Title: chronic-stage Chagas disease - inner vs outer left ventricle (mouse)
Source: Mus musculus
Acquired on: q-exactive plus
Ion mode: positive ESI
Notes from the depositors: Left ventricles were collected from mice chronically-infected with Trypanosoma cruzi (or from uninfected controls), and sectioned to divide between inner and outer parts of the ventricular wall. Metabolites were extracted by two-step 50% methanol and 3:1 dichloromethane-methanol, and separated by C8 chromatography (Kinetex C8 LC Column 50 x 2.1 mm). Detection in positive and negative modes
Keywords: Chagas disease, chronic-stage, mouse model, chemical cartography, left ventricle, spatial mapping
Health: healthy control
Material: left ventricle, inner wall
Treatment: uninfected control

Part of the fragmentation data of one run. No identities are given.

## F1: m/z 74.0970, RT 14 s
Major: [56.050 57.045 58.066 59.074 74.097]
Minor: [51.323 56.909 57.034 58.484 69.873 71.030 72.548]

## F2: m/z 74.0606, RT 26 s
Major: [56.050 57.034 71.030 71.530 74.061]
Minor: [57.045 57.070 62.025 70.628 72.028]

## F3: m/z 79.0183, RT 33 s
Major: [53.039 56.965 67.510 76.516 79.022]
Minor: [51.024 58.505 61.011 63.998 70.718 77.039]

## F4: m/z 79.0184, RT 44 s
Major: [53.039 56.965 67.511]
Minor: [58.505 63.998 69.898 76.516 79.022]

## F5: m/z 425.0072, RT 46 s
Major: [216.990 231.006 425.007]

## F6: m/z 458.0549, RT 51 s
Major: [435.038 453.048]
Minor: [69.994 69.999 125.042 153.036 246.980 247.982 248.975 249.980 261.009 265.041 279.019 417.028]

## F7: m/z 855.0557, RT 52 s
Major: [231.006 439.022 647.039]

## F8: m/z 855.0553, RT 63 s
Major: [231.006 439.022 647.039]

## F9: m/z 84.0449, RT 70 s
Major: [56.050 84.045]
Minor: [55.055 72.028]

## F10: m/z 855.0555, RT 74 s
Major: [231.006 439.022 647.039]

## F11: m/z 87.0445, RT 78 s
Major: [87.044]
Minor: [53.077 59.050 69.034 70.066]

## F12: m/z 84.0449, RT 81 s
Major: [56.050 84.045]
Minor: [55.055 67.055 72.028]

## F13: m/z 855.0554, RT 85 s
Major: [231.006 439.023 647.039]

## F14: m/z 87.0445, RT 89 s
Major: [87.044]
Minor: [59.050 69.034 70.066]

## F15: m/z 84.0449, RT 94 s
Major: [56.050 84.045]
Minor: [55.055 67.055 72.028]

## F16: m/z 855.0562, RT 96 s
Major: [231.006 439.022 647.039]

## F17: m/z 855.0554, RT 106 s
Major: [231.006 439.023 647.040]
Minor: [249.016]

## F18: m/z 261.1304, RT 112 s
Major: [261.130]
Minor: [56.965 57.070 84.045 86.097 98.984 132.102 197.048 243.000]

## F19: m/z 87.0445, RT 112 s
Major: [87.044]
Minor: [59.050 69.034 69.071 70.066]

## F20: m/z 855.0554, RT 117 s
Major: [231.006 439.022 647.039]

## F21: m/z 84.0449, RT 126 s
Major: [56.050 84.045]

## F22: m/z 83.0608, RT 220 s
Major: [55.055 56.050 83.061]

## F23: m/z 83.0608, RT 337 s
Major: [55.055 56.050 83.061]
Minor: [78.926]

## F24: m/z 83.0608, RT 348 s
Major: [55.055 83.061]
Minor: [56.050 60.078]

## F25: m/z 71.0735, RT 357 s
Major: [55.055 56.050 57.058 58.066 71.073]
Minor: [56.772 61.105 68.050]

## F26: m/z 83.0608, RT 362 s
Major: [55.055 83.061]
Minor: [51.992 56.050]

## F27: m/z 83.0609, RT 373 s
Major: [55.055 83.061]
Minor: [50.975 56.050 61.906]

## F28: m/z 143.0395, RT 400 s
Major: [56.943 57.943 60.987 72.938 73.938 78.997 90.948 91.949 97.008 102.013 113.964 114.966 118.968 120.024 132.976 138.034]
Minor: [55.055 55.935 84.960 125.023 131.974]

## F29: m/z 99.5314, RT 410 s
Major: [87.004 88.005 97.010]
Minor: [55.055 56.050 56.965 57.935 72.045 72.081 72.938 78.999 83.013]
